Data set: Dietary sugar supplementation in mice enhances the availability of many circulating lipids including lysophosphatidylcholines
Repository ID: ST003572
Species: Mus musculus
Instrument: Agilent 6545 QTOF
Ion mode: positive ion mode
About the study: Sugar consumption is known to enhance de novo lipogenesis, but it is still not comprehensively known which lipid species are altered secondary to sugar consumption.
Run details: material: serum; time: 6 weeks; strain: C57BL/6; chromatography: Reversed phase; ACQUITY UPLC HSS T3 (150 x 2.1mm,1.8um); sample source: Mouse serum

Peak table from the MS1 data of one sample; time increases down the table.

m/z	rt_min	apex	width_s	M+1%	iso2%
509.2	1.96	3.6e2	6	-	-
219.2	1.97	9.1e2	6	-	-
185.1	1.97	9.1e2	6	-	-
445.2	1.97	6.6e2	11	-	-
231.1	1.97	5.7e2	6	-	-
177.1	1.97	4.1e2	6	-	-
760.5	1.97	3.1e2	12	-	-
636.4	1.97	2.9e2	4	-	-
527.2	1.97	2.8e2	3	-	-
203.1	1.97	9.8e2	8	-	-
793.4	1.98	8.5e2	6	-	-
163.1	1.98	6.4e2	4	-	-
283.1	1.98	6.2e2	6	-	-
223.2	1.98	5.6e2	3	-	-
241.2	1.98	4.2e2	3	-	-
279.1	1.98	3.2e2	4	-	-
527.3	1.98	3.0e2	3	-	-
413.2	1.98	2.8e2	6	-	-
490.3	1.99	1.1e3	6	-	-
189.1	1.99	7.0e2	8	-	-
418.2	1.99	5.3e2	12	-	-
157.1	1.99	5.1e2	8	-	-
327.2	1.99	4.1e2	9	-	-
797.3	2.00	6.5e2	7	-	-
159.1	2.01	1.1e3	8	-	-
353.4	2.01	3.7e2	7	-	-
223.2	2.02	5.0e2	4	-	-
245.2	2.02	5.9e2	5	-	-
748.8	2.03	1.2e3	19	-	-
501.4	2.03	1.0e3	7	39	-
456.3	2.04	8.9e2	8	-	-
309.1	2.04	8.6e2	7	-	-
804.5	2.04	3.6e2	15	-	-
535.3	2.05	4.4e2	9	-	-
254.2	2.05	4.3e2	2	-	-
588.8	2.05	2.7e2	7	-	-
409.3	2.06	6.2e2	7	-	-
491.3	2.06	5.7e2	13	-	-
483.4	2.06	4.1e2	7	-	-
445.6	2.07	3.8e2	6	-	-
251.1	2.07	3.6e2	5	-	-
278.2	2.07	3.3e2	7	-	-
557.3	2.07	4.3e2	9	-	-
469.3	2.07	3.5e2	9	-	-
303.2	2.08	5.7e2	6	-	-
427.3	2.09	5.7e2	7	-	-
254.2	2.09	3.4e2	2	-	-
253.2	2.10	7.0e2	8	-	-
513.3	2.10	4.5e2	10	-	-
386.3	2.11	7.1e2	7	-	-
444.3	2.11	3.7e2	4	-	-
668.5	2.11	3.4e2	12	-	-
572.4	2.12	4.4e2	10	-	-
832.5	2.12	4.8e2	13	55	-
247.2	2.13	1.1e3	5	-	-
357.2	2.13	6.9e2	8	-	-
292.2	2.13	3.9e2	5	-	-
412.9	2.13	3.4e2	8	-	-
744.5	2.14	8.1e2	9	-	-
293.2	2.14	3.7e2	4	-	-
788.5	2.15	5.9e2	10	-	-
258.2	2.15	4.9e2	3	-	-
390.9	2.15	2.8e2	5	-	-
876.5	2.16	3.8e2	13	-	-
560.3	2.17	6.7e2	6	-	-
789.5	2.17	4.6e2	8	-	-
401.2	2.19	3.6e2	8	-	-
214.9	2.19	2.7e2	5	-	-
848.5	2.19	2.6e2	8	-	-
484.3	2.21	1.4e3	4	-	-
269.2	2.21	8.2e2	8	-	-
445.6	2.21	4.5e2	4	-	-
368.3	2.21	3.1e2	3	-	-
514.4	2.22	7.5e2	10	-	-
700.4	2.22	7.4e2	10	-	-
630.4	2.22	5.5e2	16	-	-
657.4	2.22	2.6e2	3	-	-
317.2	2.23	5.4e2	6	-	-
230.2	2.23	4.6e2	6	-	-
237.2	2.24	6.3e2	8	-	-
485.4	2.24	4.7e2	7	-	-
612.4	2.25	5.2e2	11	-	-
389.3	2.26	5.8e2	9	-	-
255.2	2.26	5.1e2	7	-	-
484.3	2.26	1.5e3	2	-	-
245.3	2.27	3.8e2	6	-	-
415.2	2.28	9.7e2	7	-	-
656.4	2.28	6.0e2	11	-	-
502.3	2.29	6.9e2	7	-	-
223.2	2.29	3.4e2	4	-	-
568.3	2.30	3.8e2	8	-	-
725.5	2.31	5.2e2	20	-	-
668.5	2.31	4.2e2	15	-	-
499.8	2.31	3.9e2	4	-	-
484.4	2.32	7.3e2	4	-	-
996.6	2.32	4.3e2	4	72	-
288.3	2.32	3.9e2	5	-	-
804.5	2.32	3.8e2	9	-	-
213.2	2.32	3.5e2	4	-	-
272.3	2.33	1.6e3	2	-	-
